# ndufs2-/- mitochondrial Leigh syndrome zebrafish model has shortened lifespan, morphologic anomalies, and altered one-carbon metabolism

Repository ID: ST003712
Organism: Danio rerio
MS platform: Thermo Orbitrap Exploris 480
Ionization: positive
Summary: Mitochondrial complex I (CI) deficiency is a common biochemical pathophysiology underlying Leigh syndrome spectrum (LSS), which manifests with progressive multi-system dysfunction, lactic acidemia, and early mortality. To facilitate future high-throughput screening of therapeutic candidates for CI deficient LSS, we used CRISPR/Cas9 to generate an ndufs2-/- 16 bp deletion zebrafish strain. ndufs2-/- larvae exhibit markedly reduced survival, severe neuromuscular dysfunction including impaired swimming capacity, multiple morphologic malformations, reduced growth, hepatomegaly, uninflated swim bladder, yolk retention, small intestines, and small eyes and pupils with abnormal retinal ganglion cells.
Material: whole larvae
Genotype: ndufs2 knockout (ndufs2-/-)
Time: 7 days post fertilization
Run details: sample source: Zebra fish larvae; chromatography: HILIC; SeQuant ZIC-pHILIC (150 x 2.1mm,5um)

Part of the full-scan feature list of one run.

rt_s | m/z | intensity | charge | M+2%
228 | 114.066 | 4.7e6 | - | -
230 | 170.129 | 5.2e6 | - | -
230 | 118.087 | 2.7e6 | - | -
231 | 222.063 | 3.1e6 | 1 | -
234 | 170.129 | 5.0e6 | - | -
234 | 122.081 | 4.5e6 | - | -
235 | 268.105 | 6.7e6 | - | -
238 | 170.129 | 4.5e6 | - | -
241 | 212.096 | 5.0e6 | - | -
241 | 122.081 | 4.4e6 | - | -
242 | 118.087 | 2.4e6 | - | -
252 | 268.105 | 9.2e6 | 1 | 1
260 | 246.171 | 2.3e6 | - | -
265 | 114.067 | 3.3e6 | - | -
268 | 122.081 | 2.6e6 | - | -
271 | 268.105 | 6.4e6 | - | -
271 | 134.118 | 2.6e6 | 1 | -
271 | 118.087 | 2.2e6 | - | -
274 | 170.129 | 5.6e6 | - | -
277 | 170.129 | 6.9e6 | - | -
278 | 122.081 | 2.9e6 | - | -
280 | 236.078 | 4.0e7 | - | -
280 | 166.073 | 2.6e6 | - | -
280 | 118.087 | 2.4e6 | - | -
281 | 296.100 | 3.5e7 | - | -
281 | 114.066 | 4.2e6 | - | -
283 | 232.155 | 6.6e6 | 1 | -
284 | 278.089 | 3.4e7 | - | -
284 | 237.082 | 7.8e6 | - | -
286 | 318.082 | 2.0e7 | - | -
286 | 238.094 | 2.1e6 | - | -
287 | 334.056 | 1.5e7 | 1 | 8
287 | 137.046 | 8.5e6 | - | -
287 | 130.159 | 3.1e6 | - | -
287 | 138.055 | 2.7e6 | 1 | -
288 | 236.078 | 1.0e8 | 1 | 1
288 | 278.089 | 4.4e7 | 1 | 1
288 | 170.129 | 1.3e7 | 1 | 1
288 | 613.174 | 4.4e6 | 1 | 4
288 | 208.083 | 3.7e6 | 1 | -
288 | 591.192 | 3.2e6 | 1 | 4
290 | 296.100 | 6.2e7 | 1 | 1
290 | 218.139 | 5.5e6 | - | -
290 | 194.068 | 5.3e6 | 1 | -
290 | 166.073 | 4.0e6 | 1 | -
290 | 159.028 | 3.9e6 | - | -
290 | 218.068 | 3.5e6 | 1 | -
291 | 137.046 | 4.8e7 | - | -
291 | 238.094 | 3.3e7 | 1 | -
291 | 260.076 | 4.0e6 | - | -
291 | 319.085 | 2.6e6 | 1 | -
291 | 212.096 | 2.2e6 | - | -
293 | 137.046 | 6.0e7 | 1 | -
293 | 218.139 | 1.8e7 | - | -
294 | 170.129 | 1.4e7 | - | -
294 | 275.161 | 3.6e6 | - | -
294 | 138.055 | 2.9e6 | - | -
296 | 137.046 | 8.2e7 | 1 | -
296 | 195.099 | 2.6e6 | 1 | -
297 | 159.028 | 8.5e6 | 1 | -
297 | 130.159 | 5.9e6 | - | -
298 | 137.046 | 7.4e7 | 1 | -
300 | 238.094 | 6.6e7 | 1 | 1
300 | 260.076 | 1.9e7 | 1 | -
300 | 175.002 | 9.8e6 | 1 | 8
300 | 276.050 | 9.1e6 | 1 | 6
300 | 220.083 | 2.0e6 | 1 | -
301 | 138.049 | 3.7e6 | - | -
301 | 195.099 | 2.2e6 | - | -
303 | 130.159 | 6.9e6 | 1 | -
303 | 122.081 | 4.3e6 | - | -
303 | 118.086 | 3.3e6 | - | -
304 | 159.028 | 6.0e6 | - | -
306 | 218.139 | 4.7e7 | 1 | 1
306 | 170.129 | 1.1e7 | - | -
310 | 241.155 | 1.6e7 | 1 | 1
310 | 229.155 | 9.5e6 | 1 | 1
313 | 144.102 | 2.7e6 | - | -
317 | 236.078 | 4.5e7 | 1 | -
317 | 194.068 | 4.5e6 | 1 | -
320 | 261.145 | 5.2e6 | 1 | 1
320 | 114.066 | 5.1e6 | - | -
320 | 122.081 | 5.0e6 | - | -
320 | 144.102 | 4.7e6 | 1 | -
320 | 118.087 | 4.0e6 | - | -
321 | 285.145 | 4.9e6 | 1 | 1
324 | 204.124 | 2.7e6 | - | -
326 | 118.087 | 3.1e7 | 1 | 11
327 | 150.078 | 2.4e6 | - | -
328 | 122.081 | 3.6e6 | - | -
330 | 132.102 | 1.0e7 | 1 | -
330 | 114.066 | 4.5e6 | - | -
330 | 235.166 | 3.0e6 | - | -
331 | 204.124 | 3.9e7 | - | -
331 | 176.140 | 2.5e7 | - | -
331 | 140.069 | 6.8e6 | - | -
331 | 86.097 | 4.2e6 | - | -
333 | 118.087 | 3.3e8 | 1 | 3
333 | 167.090 | 7.1e6 | 1 | -
336 | 118.086 | 6.1e8 | 1 | -
336 | 166.087 | 6.2e7 | 1 | 1
336 | 86.097 | 3.1e7 | - | -
337 | 176.140 | 3.4e7 | 1 | 1
337 | 133.106 | 1.3e7 | 1 | -
337 | 137.046 | 5.9e6 | 1 | -
337 | 269.089 | 3.1e6 | 1 | -
338 | 132.102 | 2.2e8 | 1 | 1
338 | 235.166 | 8.5e7 | 1 | 1
338 | 86.097 | 3.7e7 | 1 | -
338 | 119.090 | 3.2e7 | 1 | -
338 | 140.069 | 1.5e7 | 1 | -
338 | 212.104 | 7.0e6 | 1 | -
340 | 118.086 | 5.9e8 | 1 | -
340 | 132.102 | 2.5e8 | 1 | -
340 | 204.124 | 1.4e8 | 1 | 1
340 | 133.106 | 1.7e7 | 1 | -
340 | 321.203 | 1.4e7 | 1 | -
340 | 205.127 | 1.4e7 | 1 | 1
341 | 86.097 | 4.0e7 | 1 | -
341 | 119.090 | 3.2e7 | 1 | 1
341 | 156.042 | 1.7e7 | 1 | 10
343 | 118.086 | 4.0e8 | 1 | -
343 | 132.102 | 2.3e8 | 1 | 1
343 | 257.148 | 2.2e7 | - | -
343 | 140.069 | 1.2e7 | - | -
343 | 273.122 | 6.4e6 | 1 | 8
344 | 118.086 | 3.2e8 | 1 | -
346 | 86.097 | 3.1e7 | - | -
346 | 176.140 | 2.9e7 | - | -
346 | 220.119 | 3.4e6 | 1 | -
347 | 118.087 | 1.8e8 | 1 | -
347 | 114.066 | 3.6e6 | - | -
348 | 122.081 | 3.7e6 | - | -
350 | 133.106 | 1.1e7 | 1 | -
350 | 212.104 | 4.2e6 | - | -
351 | 132.102 | 1.5e8 | 1 | -
351 | 86.097 | 3.2e7 | 1 | -
351 | 165.051 | 2.8e6 | - | -
353 | 132.102 | 1.5e8 | 1 | -
353 | 86.097 | 3.3e7 | 1 | -
354 | 212.096 | 2.4e6 | - | -
356 | 132.102 | 1.4e8 | 1 | -
356 | 86.097 | 2.9e7 | 1 | -
356 | 152.057 | 1.4e7 | - | -
356 | 248.150 | 1.1e7 | 1 | 1
357 | 174.039 | 6.3e6 | 1 | -
357 | 162.076 | 2.9e6 | 1 | -
358 | 132.102 | 6.8e7 | - | -
360 | 152.057 | 9.0e7 | 1 | -
360 | 190.013 | 1.1e7 | - | -
361 | 150.059 | 4.1e6 | 1 | 37
361 | 303.107 | 3.4e6 | 1 | -
363 | 152.057 | 1.5e8 | 1 | -
363 | 174.039 | 2.3e7 | 1 | -
363 | 204.135 | 1.1e7 | - | -
364 | 190.013 | 1.4e7 | 1 | 7
364 | 153.054 | 2.9e6 | 1 | -
366 | 152.057 | 1.4e8 | 1 | -
366 | 627.188 | 2.6e7 | 1 | 2
366 | 174.039 | 2.6e7 | 1 | -
366 | 325.089 | 1.1e7 | 1 | -
366 | 188.071 | 1.1e7 | 1 | 1
366 | 133.032 | 2.9e6 | 1 | 7
366 | 210.110 | 2.6e6 | 1 | -
367 | 204.135 | 5.1e7 | - | -
367 | 150.059 | 2.5e7 | 1 | 5
367 | 205.098 | 1.2e7 | 1 | 2
367 | 153.060 | 7.8e6 | 1 | -
367 | 275.161 | 2.6e6 | 1 | -
368 | 122.081 | 4.3e6 | - | -
368 | 114.066 | 4.2e6 | - | -
368 | 148.097 | 3.0e6 | 1 | -
370 | 170.129 | 3.8e6 | - | -
370 | 198.088 | 3.3e6 | - | -
370 | 146.118 | 2.0e6 | 1 | -
371 | 204.135 | 7.2e7 | 1 | 1
371 | 150.059 | 2.3e7 | 1 | 5
371 | 118.086 | 1.5e7 | - | -
371 | 205.138 | 6.1e6 | 1 | -
371 | 133.032 | 3.2e6 | - | -
373 | 104.071 | 6.8e6 | 1 | -
373 | 176.128 | 4.0e6 | - | -
373 | 165.051 | 3.4e6 | 1 | 14
374 | 199.091 | 1.6e7 | - | -
374 | 220.070 | 1.0e7 | - | -
374 | 238.094 | 3.7e6 | 1 | -
374 | 156.077 | 3.1e6 | - | -
374 | 110.071 | 2.2e6 | - | -
376 | 203.139 | 6.5e6 | 1 | 3
376 | 198.084 | 4.4e6 | - | -
376 | 199.085 | 4.1e6 | - | -
376 | 183.062 | 2.7e6 | 1 | -
376 | 152.082 | 2.2e6 | - | -
378 | 199.085 | 9.5e6 | 1 | -
378 | 152.082 | 5.9e6 | 1 | -
378 | 242.052 | 3.6e6 | - | -
378 | 258.026 | 3.1e6 | - | -
378 | 439.120 | 2.1e6 | 1 | 23
380 | 198.088 | 8.3e8 | 1 | 1
380 | 220.070 | 3.4e7 | 1 | -
380 | 236.044 | 2.8e7 | 1 | 7
380 | 116.071 | 1.0e7 | - | -
380 | 256.141 | 6.7e6 | 1 | -
380 | 180.077 | 5.9e6 | 1 | -
380 | 417.150 | 3.1e6 | 1 | -
380 | 417.138 | 2.5e6 | 1 | 12
381 | 233.132 | 3.5e6 | 1 | -
381 | 165.051 | 3.1e6 | - | -
383 | 118.087 | 4.8e7 | - | -
383 | 205.101 | 6.0e6 | 1 | -
383 | 155.082 | 3.7e6 | 1 | -
386 | 118.086 | 1.1e8 | 1 | -
386 | 117.074 | 1.2e7 | 1 | -
386 | 176.129 | 6.7e6 | 1 | -
387 | 116.071 | 2.2e8 | 1 | -
387 | 219.134 | 1.6e7 | 1 | -
387 | 178.119 | 5.0e6 | 1 | -
387 | 120.066 | 3.6e6 | 1 | -
388 | 198.088 | 7.0e8 | 1 | -
388 | 116.071 | 2.4e8 | 1 | -
388 | 118.086 | 1.1e8 | 1 | 1
388 | 199.085 | 7.7e6 | - | -
388 | 152.082 | 5.1e6 | - | -
388 | 212.096 | 2.6e6 | - | -
388 | 461.114 | 2.5e6 | - | -
390 | 116.071 | 2.6e8 | 1 | -
390 | 118.087 | 1.3e8 | 1 | 1
390 | 215.140 | 6.3e6 | 1 | -
390 | 477.088 | 2.1e6 | - | -
390 | 439.132 | 2.0e6 | - | -
391 | 116.071 | 2.1e8 | 1 | -
391 | 117.074 | 1.3e7 | 1 | 4
391 | 146.118 | 1.0e7 | - | -
391 | 199.085 | 7.3e6 | - | -
391 | 114.066 | 5.4e6 | - | -
391 | 122.081 | 5.0e6 | - | -
393 | 132.102 | 7.7e6 | - | -
393 | 170.093 | 6.5e6 | 1 | -
394 | 118.086 | 9.1e7 | 1 | -
394 | 203.139 | 2.1e7 | 1 | -
394 | 303.156 | 1.4e7 | 1 | 1
394 | 241.155 | 1.3e7 | 1 | -
394 | 174.149 | 7.0e6 | - | -
394 | 147.121 | 5.9e6 | - | -
394 | 87.044 | 5.1e6 | - | -
394 | 171.113 | 4.0e6 | - | -
394 | 190.144 | 3.6e6 | - | -
396 | 147.121 | 4.7e6 | - | -
396 | 259.130 | 2.9e6 | 1 | -
397 | 174.149 | 3.0e7 | 1 | -
397 | 162.113 | 7.5e6 | - | -
398 | 160.134 | 2.5e7 | 1 | -
398 | 203.140 | 2.4e7 | 1 | -
398 | 171.113 | 8.0e6 | 1 | -
398 | 118.123 | 5.5e6 | 1 | -
398 | 198.161 | 2.2e6 | 1 | -
400 | 229.155 | 7.2e6 | 1 | -
400 | 134.118 | 4.3e6 | 1 | -
401 | 190.144 | 2.0e7 | 1 | 1
401 | 122.081 | 3.9e6 | - | -
403 | 170.129 | 2.5e6 | 1 | -
404 | 163.116 | 1.2e7 | 1 | 1
406 | 162.113 | 1.9e8 | 1 | 1
406 | 146.118 | 1.2e7 | - | -
406 | 132.102 | 4.4e6 | - | -
406 | 165.051 | 3.7e6 | 1 | 15
406 | 178.119 | 2.1e6 | 1 | -
407 | 182.082 | 1.3e7 | - | -
407 | 183.062 | 3.0e6 | 1 | -
407 | 181.029 | 2.1e6 | 1 | -
408 | 162.113 | 2.2e8 | 1 | 1
408 | 146.118 | 2.5e7 | 1 | 1
408 | 261.145 | 2.1e6 | 1 | -
410 | 163.116 | 1.5e7 | 1 | -
411 | 146.118 | 3.8e7 | 1 | -
411 | 160.134 | 3.7e7 | 1 | 1
411 | 182.082 | 2.6e7 | 1 | 1
413 | 146.118 | 3.6e7 | 1 | 1
413 | 116.071 | 5.3e6 | - | -
413 | 165.051 | 3.4e6 | - | -
414 | 182.082 | 1.9e7 | 1 | 1
414 | 118.087 | 9.5e6 | - | -
417 | 104.071 | 5.1e6 | - | -
420 | 216.081 | 4.1e6 | 1 | 4
423 | 104.071 | 2.4e7 | 1 | -
423 | 118.087 | 1.1e7 | - | -
423 | 170.093 | 4.9e6 | 1 | -
424 | 192.123 | 5.7e6 | 1 | -
426 | 90.055 | 8.6e6 | 1 | -
427 | 239.151 | 5.4e6 | 1 | -
427 | 194.068 | 4.9e6 | - | -
428 | 289.140 | 7.5e7 | 1 | 1
428 | 236.078 | 2.5e7 | 1 | 1
428 | 290.143 | 1.0e7 | 1 | 1
430 | 254.089 | 4.8e7 | 1 | 1
430 | 276.071 | 2.1e7 | 1 | 1
430 | 292.045 | 1.7e7 | 1 | 7
430 | 90.055 | 1.5e7 | 1 | -
431 | 236.078 | 2.9e7 | 1 | 1
431 | 90.055 | 1.1e7 | 1 | -
431 | 118.087 | 9.0e6 | - | -
431 | 194.068 | 5.8e6 | 1 | -
431 | 210.063 | 5.1e6 | 1 | -
431 | 122.081 | 4.6e6 | - | -
433 | 104.107 | 3.2e6 | - | -
435 | 245.114 | 5.1e7 | - | -
437 | 104.107 | 6.2e6 | - | -
438 | 258.110 | 2.2e6 | - | -
440 | 122.081 | 6.2e7 | 1 | -
441 | 132.077 | 5.0e8 | 1 | -
441 | 245.114 | 2.8e8 | 1 | 1
441 | 190.130 | 5.9e6 | 1 | -
444 | 122.081 | 3.4e8 | 1 | -
445 | 132.077 | 9.8e8 | 1 | -
445 | 122.081 | 4.6e8 | 1 | -
445 | 156.077 | 8.7e6 | - | -
447 | 122.081 | 6.2e8 | - | -
447 | 263.147 | 1.2e8 | 1 | 1
447 | 133.080 | 5.0e7 | 1 | 1
447 | 258.111 | 4.6e7 | 1 | 1
447 | 525.286 | 8.1e6 | 1 | -
447 | 154.059 | 4.8e6 | 1 | -
447 | 389.180 | 3.2e6 | 1 | -
448 | 132.077 | 1.1e9 | 1 | -
448 | 120.066 | 2.8e7 | - | -
448 | 133.074 | 1.3e7 | 1 | -
448 | 264.150 | 9.8e6 | 1 | -
448 | 264.144 | 2.3e6 | - | -
450 | 104.107 | 3.5e7 | - | -
450 | 104.071 | 2.8e7 | 1 | -
450 | 170.033 | 2.7e6 | - | -
451 | 122.081 | 7.8e8 | 1 | 1
451 | 90.055 | 6.9e7 | 1 | 1
451 | 120.066 | 5.7e7 | 1 | 2
451 | 123.085 | 3.4e7 | 1 | -
451 | 114.066 | 1.7e7 | 1 | -
453 | 120.066 | 6.9e7 | 1 | 1
453 | 157.080 | 1.5e7 | 1 | -
453 | 132.079 | 6.6e6 | - | -
453 | 180.052 | 2.4e6 | - | -
454 | 90.055 | 7.7e7 | 1 | -
454 | 123.085 | 2.1e7 | 1 | -
454 | 110.071 | 1.2e7 | 1 | -
454 | 126.022 | 9.7e6 | - | -
454 | 102.055 | 6.4e6 | 1 | -
454 | 290.135 | 3.8e6 | - | -
454 | 205.071 | 2.7e6 | 1 | -
454 | 178.059 | 2.6e6 | - | -
454 | 157.074 | 2.6e6 | - | -
456 | 104.107 | 8.4e7 | - | -
456 | 276.156 | 5.8e7 | 1 | -
456 | 124.086 | 2.2e6 | - | -
457 | 156.077 | 2.0e8 | 1 | 1
457 | 104.107 | 8.2e7 | - | -
457 | 146.093 | 8.7e6 | 1 | -
457 | 118.087 | 5.8e6 | - | -
457 | 132.102 | 3.8e6 | - | -
458 | 122.081 | 1.9e8 | - | -
458 | 290.135 | 1.0e7 | 1 | -
458 | 147.077 | 6.8e6 | - | -
458 | 217.082 | 3.4e6 | 1 | -
458 | 143.049 | 2.4e6 | - | -
460 | 126.022 | 2.1e8 | 1 | 5
460 | 132.077 | 1.6e8 | 1 | -
460 | 276.156 | 6.5e7 | 1 | 1
460 | 110.027 | 1.1e7 | - | -
460 | 130.050 | 9.2e6 | - | -
460 | 146.093 | 9.0e6 | 1 | -
460 | 114.066 | 8.4e6 | - | -
460 | 622.141 | 3.6e6 | 1 | 18
460 | 497.126 | 2.9e6 | 1 | 13
461 | 126.022 | 2.1e8 | 1 | 5
461 | 251.037 | 3.5e7 | 1 | 10
461 | 110.027 | 9.1e6 | - | -
461 | 501.067 | 5.4e6 | - | -
461 | 127.026 | 4.8e6 | - | -
461 | 626.082 | 4.0e6 | - | -
461 | 376.052 | 3.1e6 | - | -
463 | 126.022 | 1.5e8 | 1 | 6
463 | 104.107 | 1.3e8 | 1 | -
463 | 122.081 | 1.2e8 | - | -
463 | 84.045 | 7.1e6 | - | -
463 | 522.121 | 3.8e6 | 1 | 16
463 | 647.136 | 2.2e6 | - | -
464 | 132.077 | 1.0e8 | 1 | -
464 | 130.050 | 9.5e7 | 1 | 1
464 | 148.080 | 1.5e7 | 1 | -
464 | 101.071 | 2.7e6 | - | -
466 | 104.107 | 1.5e8 | 1 | -
467 | 130.050 | 1.5e8 | 1 | 1
467 | 169.059 | 4.3e6 | 1 | -
467 | 101.071 | 4.0e6 | - | -
467 | 148.074 | 3.3e6 | 1 | -
468 | 147.077 | 4.1e8 | 1 | 1
468 | 130.050 | 1.3e8 | 1 | 1
468 | 664.117 | 3.8e7 | 1 | 4
470 | 104.107 | 1.6e8 | - | -
470 | 104.071 | 7.0e7 | 1 | 1
470 | 86.060 | 1.1e7 | 1 | -
470 | 87.044 | 8.5e6 | 1 | -
